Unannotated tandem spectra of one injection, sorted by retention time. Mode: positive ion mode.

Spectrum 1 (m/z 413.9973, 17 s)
163.978[9%]
181.979[11%]
199.990[17%]
288.983[51%]
306.993[100%]
307.997[4%]
330.009[6%]
413.997[19%]

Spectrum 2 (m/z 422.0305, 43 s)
98.015[2%]
153.054[5%]
179.052[2%]
181.935[2%]
211.914[2%]
268.087[10%]
272.080[2%]
286.096[4%]
290.092[3%]
301.732[2%]
315.027[6%]
387.063[19%]
405.075[21%]
422.031[100%]

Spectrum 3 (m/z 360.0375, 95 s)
116.107[6%]
123.117[2%]
257.089[8%]
360.037[100%]

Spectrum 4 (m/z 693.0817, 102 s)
357.037[100%]
358.040[21%]
359.034[83%]
360.037[7%]

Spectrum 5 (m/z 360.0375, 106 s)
116.107[6%]
257.089[7%]
360.037[100%]

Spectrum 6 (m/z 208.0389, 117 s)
84.960[100%]
102.970[27%]
107.010[11%]
120.081[6%]
120.981[12%]
124.073[19%]
125.986[16%]
143.997[53%]
157.992[6%]
162.007[8%]
167.977[10%]
184.969[10%]
185.987[12%]
191.070[7%]

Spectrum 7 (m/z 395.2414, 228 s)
95.085[45%]
107.085[65%]
109.101[66%]
119.085[50%]
121.101[59%]
123.044[52%]
133.101[50%]
139.039[60%]
145.101[57%]
153.054[55%]
187.148[56%]
327.195[45%]
359.223[46%]
395.245[100%]

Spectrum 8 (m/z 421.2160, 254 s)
81.070[2%]
95.085[2%]
96.044[2%]
110.060[2%]
121.101[2%]
179.031[5%]
192.101[4%]
224.128[4%]
247.166[11%]
359.219[2%]
389.206[9%]
403.208[52%]
404.210[8%]
421.218[100%]

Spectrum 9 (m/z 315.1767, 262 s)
120.081[10%]
177.088[100%]
178.092[4%]
207.098[53%]
253.140[7%]
283.151[7%]

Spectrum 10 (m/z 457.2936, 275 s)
71.049[26%]
81.070[42%]
95.085[37%]
111.080[23%]
121.101[23%]
123.117[22%]
137.096[21%]
283.169[21%]
287.161[30%]
299.162[22%]
331.187[21%]
421.229[21%]
439.236[37%]
457.293[100%]

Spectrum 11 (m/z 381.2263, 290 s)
81.070[83%]
95.085[63%]
107.085[54%]
109.101[60%]
119.085[76%]
133.101[60%]
151.111[89%]
159.117[52%]
177.127[81%]
275.200[100%]
336.253[59%]
344.229[50%]
345.203[61%]
381.225[70%]

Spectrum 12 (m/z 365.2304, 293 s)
81.070[24%]
95.085[17%]
107.085[16%]
109.101[25%]
119.085[23%]
121.101[19%]
133.101[14%]
147.116[15%]
159.116[14%]
189.163[24%]
311.199[14%]
329.210[31%]
347.220[38%]
365.229[100%]

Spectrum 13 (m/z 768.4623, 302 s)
353.229[7%]
394.198[13%]
438.224[100%]
439.227[20%]

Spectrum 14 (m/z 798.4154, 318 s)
383.182[9%]
394.198[17%]
438.224[100%]
439.227[15%]

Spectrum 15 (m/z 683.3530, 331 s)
337.159[100%]
338.161[8%]
369.185[21%]
683.353[19%]

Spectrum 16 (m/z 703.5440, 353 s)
60.045[50%]
177.088[17%]
207.098[18%]
282.279[15%]
283.151[11%]
300.289[18%]
318.299[100%]
319.303[11%]

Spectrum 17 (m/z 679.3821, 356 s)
227.035[8%]
245.047[100%]
259.062[15%]
267.067[17%]
268.063[29%]
271.062[7%]
283.061[9%]
308.093[7%]
349.145[60%]
350.148[7%]
367.156[50%]
385.167[18%]
390.172[18%]
408.182[17%]

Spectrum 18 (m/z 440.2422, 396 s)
69.070[46%]
81.070[36%]
95.085[27%]
120.081[24%]
132.044[32%]
150.055[100%]
268.097[26%]
286.107[67%]
304.117[57%]
306.184[27%]
386.210[37%]
404.221[77%]
422.230[95%]
440.238[73%]

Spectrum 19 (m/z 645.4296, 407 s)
189.005[6%]
331.187[5%]
333.203[46%]
334.205[6%]
335.218[21%]
349.145[7%]
350.148[9%]
351.146[32%]
367.156[8%]
368.159[11%]
369.156[19%]
391.175[6%]
392.173[11%]
645.437[100%]

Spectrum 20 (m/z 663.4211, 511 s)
333.203[3%]
335.218[4%]
523.375[92%]
524.378[16%]
663.421[100%]

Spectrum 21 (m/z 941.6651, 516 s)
317.208[34%]
318.211[3%]
333.203[3%]
335.218[37%]
336.222[4%]
353.229[4%]
611.424[2%]
627.422[2%]
629.436[24%]
630.439[4%]
647.447[29%]
648.452[6%]
923.658[2%]
941.665[100%]

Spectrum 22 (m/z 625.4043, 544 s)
109.101[3%]
315.192[28%]
333.203[100%]
334.206[9%]
607.394[3%]
625.405[81%]

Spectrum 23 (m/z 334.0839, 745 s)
158.973[9%]
176.984[5%]
252.030[7%]
270.042[60%]
271.045[4%]
288.052[66%]
289.056[5%]
293.057[100%]
294.063[9%]
311.068[26%]
334.084[27%]

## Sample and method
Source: Alternaria
MS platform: Q Exactive
Time: 3 weeks
Extract: ethyl acetate
Method: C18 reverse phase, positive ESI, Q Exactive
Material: fungal culture extract
Dataset: Chemical and Genetic Fungal Diversity
